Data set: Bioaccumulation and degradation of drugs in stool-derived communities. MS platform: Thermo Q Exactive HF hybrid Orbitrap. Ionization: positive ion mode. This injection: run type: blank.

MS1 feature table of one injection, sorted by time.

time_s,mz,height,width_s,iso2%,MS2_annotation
23,230.1387,3.4e6,3,-,
23,283.1539,3.2e6,4,-,
23,318.2274,3.0e6,2,-,
23,239.1641,3.0e6,4,-,
23,286.1649,2.9e6,2,-,
23,432.2586,2.6e6,4,-,
23,388.2326,2.5e6,4,-,
23,372.3109,2.5e6,2,-,
23,346.2585,2.4e6,2,-,
23,155.0703,2.2e6,3,-,
23,348.2381,2.1e6,4,-,
23,332.2431,2.1e6,3,-,
23,276.2169,2.1e6,2,-,
23,295.1902,2.0e6,4,-,
23,193.1223,1.9e6,4,-,
23,492.2805,1.8e6,4,-,
23,188.1281,1.8e6,2,-,
23,327.1801,1.8e6,4,-,
23,418.2798,1.6e6,4,-,
23,141.1274,1.6e6,2,-,
23,211.0964,1.6e6,4,-,
23,400.2693,1.5e6,2,-,
23,149.1325,1.5e6,2,-,
23,199.1328,1.5e6,4,-,
23,386.2900,1.4e6,2,-,
23,474.2697,1.4e6,3,-,
23,177.1273,1.4e6,4,-,
23,309.2057,1.3e6,4,-,
23,311.2216,1.3e6,3,-,
23,251.1640,1.3e6,4,-,
23,93.0702,1.3e6,4,-,
23,446.2386,1.2e6,4,-,
23,430.2437,1.2e6,4,-,
23,135.1168,1.2e6,4,-,
23,490.2650,1.2e6,4,-,
23,221.1536,1.1e6,3,-,
23,209.1536,1.1e6,4,-,
23,165.1274,1.1e6,4,-,
23,446.3114,1.1e6,2,-,
23,532.3119,1.1e6,2,-,
23,375.2211,1.1e6,3,-,
23,402.2120,1.1e6,3,-,
24,322.1860,1.2e7,3,-,C14H28NO7+
24,306.1910,8.3e6,4,-,C14H28NO6+
24,288.2168,6.0e6,2,-,
24,290.1961,5.6e6,3,-,
24,271.1903,4.2e6,2,-,
24,304.2118,3.8e6,3,-,
24,459.2405,3.7e6,2,-,
24,239.1277,2.5e6,4,-,
24,559.1653,2.0e6,2,-,
24,169.1223,1.7e6,4,-,
24,600.1920,1.7e6,2,-,
24,388.1964,1.1e6,4,-,
24,334.1860,1.9e7,3,-,C15H28NO7+
24,318.1911,1.9e7,3,-,C15H28NO6+
24,331.2842,3.8e6,2,-,
24,172.9563,2.9e6,1,-,
24,359.3156,1.8e6,2,-,
24,299.1852,1.8e6,4,-,
24,274.1649,1.9e7,2,-,C13H24NO5+
24,380.2279,1.2e7,3,-,C17H34NO8+
24,246.1700,1.0e7,2,-,
24,390.3213,6.9e6,2,-,
24,431.2092,5.5e6,2,-,
24,99.0807,4.9e6,3,-,
24,374.2172,4.6e6,4,-,
24,332.1702,4.6e6,3,-,
24,327.2531,3.1e6,2,-,
24,401.2401,3.1e6,2,-,
24,185.1172,2.9e6,4,-,
24,355.2842,2.7e6,3,-,
24,531.1338,2.6e6,2,-,
24,234.1324,2.6e6,2,-,
24,301.1645,2.4e6,4,-,
24,285.2060,2.3e6,2,-,
24,362.2534,2.3e6,4,-,
24,572.1606,2.2e6,3,-,
24,253.1433,2.0e6,4,-,
24,327.2167,1.6e6,4,-,
24,426.2318,1.6e6,3,-,
24,348.3107,1.4e6,2,-,
24,167.0703,1.3e6,3,-,
24,404.3006,1.2e6,2,-,
24,281.1744,1.1e6,4,-,
24,299.2216,1.1e6,2,-,
24,350.2537,1.1e6,3,-,
25,432.2381,7.0e7,2,5,
25,415.2114,3.0e7,2,-,
25,260.1493,1.3e7,2,-,C12H22NO5+
25,320.2067,1.2e7,2,-,C15H30NO6+
25,392.2278,1.2e7,2,-,C18H34NO8+
25,262.1649,1.0e7,3,-,C12H24NO5+
25,376.2330,9.3e6,4,-,
25,364.2328,7.9e6,3,-,
25,272.1492,7.0e6,2,-,
25,408.2228,6.2e6,2,-,
25,362.2900,4.8e6,2,-,
25,119.0857,4.1e6,2,-,
25,229.1434,4.1e6,3,-,
25,346.1858,3.6e6,4,-,
25,225.1121,3.6e6,2,-,
25,396.2228,3.4e6,2,-,
25,448.2542,3.1e6,4,-,
25,454.2642,3.1e6,2,-,
25,308.2066,3.1e6,2,-,
25,199.1125,3.0e6,2,-,
25,243.1590,3.0e6,2,-,
25,260.1856,2.9e6,2,-,
25,311.1852,2.8e6,4,-,
25,341.1958,2.7e6,3,-,
25,209.1172,2.3e6,4,-,
25,107.0858,2.3e6,4,-,
25,258.1336,2.3e6,2,-,
25,299.1488,2.0e6,4,-,
25,91.0546,1.9e6,5,-,
25,297.1696,1.9e6,4,-,
25,204.1230,1.9e6,4,-,
25,135.0805,1.8e6,2,-,
25,281.1383,1.8e6,3,-,
25,452.2492,1.7e6,4,-,
25,225.1484,1.7e6,4,-,
25,343.2116,1.5e6,3,-,
25,105.0701,1.4e6,4,-,
25,143.1066,1.4e6,4,-,
25,314.1595,1.4e6,3,-,
25,288.1442,1.3e6,4,-,
25,262.1287,1.3e6,4,-,
25,292.2117,1.3e6,2,-,
25,478.3014,1.2e6,4,-,
25,197.1536,1.2e6,4,-,
25,490.3010,1.1e6,4,-,
25,179.1430,1.1e6,4,-,
25,343.1749,1.0e6,4,-,
25,123.0806,2.4e7,4,-,C8H11O+
25,97.0651,2.2e7,4,-,
25,169.0859,1.4e7,3,-,C9H13O3+
25,183.1015,9.6e6,2,-,
25,348.2016,8.7e6,3,-,
25,95.0858,7.3e6,4,-,
25,276.1441,7.3e6,2,-,
25,460.2696,7.0e6,2,30,
25,101.0600,6.8e6,4,-,
25,332.2067,6.8e6,4,-,
25,113.0599,6.8e6,4,-,
25,227.1277,6.6e6,4,-,
25,137.0961,6.0e6,4,-,
25,255.1227,5.0e6,2,-,
25,121.1013,5.0e6,4,-,
25,450.2699,4.8e6,2,-,
25,438.2699,4.6e6,2,-,
25,266.1597,4.5e6,2,-,
25,406.2434,4.5e6,3,-,
25,320.1703,4.5e6,4,-,
25,390.2122,4.3e6,4,-,
25,181.1222,4.1e6,4,-,
25,109.0650,3.5e6,4,-,
25,139.1117,3.4e6,4,-,
25,350.1810,3.3e6,2,-,
25,165.0910,3.1e6,4,-,
25,466.2650,3.1e6,2,-,
25,257.1382,3.1e6,2,-,
25,243.1226,3.1e6,2,-,
25,118.0653,3.0e6,7,-,
25,334.2223,3.0e6,2,-,
25,422.2384,3.0e6,2,-,
25,404.2277,2.9e6,4,-,
25,127.0754,2.9e6,4,-,
25,378.2487,2.9e6,2,-,
25,285.1696,2.9e6,4,-,
25,269.1383,2.8e6,2,-,
25,394.2072,2.8e6,2,-,
25,315.1801,2.7e6,3,-,
25,197.1172,2.6e6,4,-,
25,434.2747,2.6e6,4,-,
25,422.2747,2.5e6,2,-,
25,269.1746,2.4e6,4,-,
25,151.0754,2.4e6,2,-,
25,362.1810,2.3e6,3,-,
25,267.1588,2.3e6,4,-,
25,329.1959,2.3e6,4,-,
25,294.1910,2.2e6,2,-,
25,420.2225,2.1e6,3,-,
25,237.1484,2.1e6,4,-,
25,406.2073,2.1e6,4,-,
25,308.1703,1.9e6,3,-,
25,464.2490,1.9e6,3,-,
25,223.1328,1.8e6,4,-,
25,359.2064,1.8e6,2,-,
25,494.2963,1.8e6,3,-,
25,408.2592,1.7e6,4,-,
25,287.1852,1.7e6,2,-,
25,111.0443,1.6e6,4,-,
25,357.1908,1.5e6,3,-,
25,151.1117,1.5e6,4,-,
25,345.1909,1.5e6,4,-,
25,231.1227,1.4e6,2,-,
25,450.2331,1.4e6,3,-,
25,464.2853,1.4e6,4,-,
25,129.0911,1.4e6,4,-,
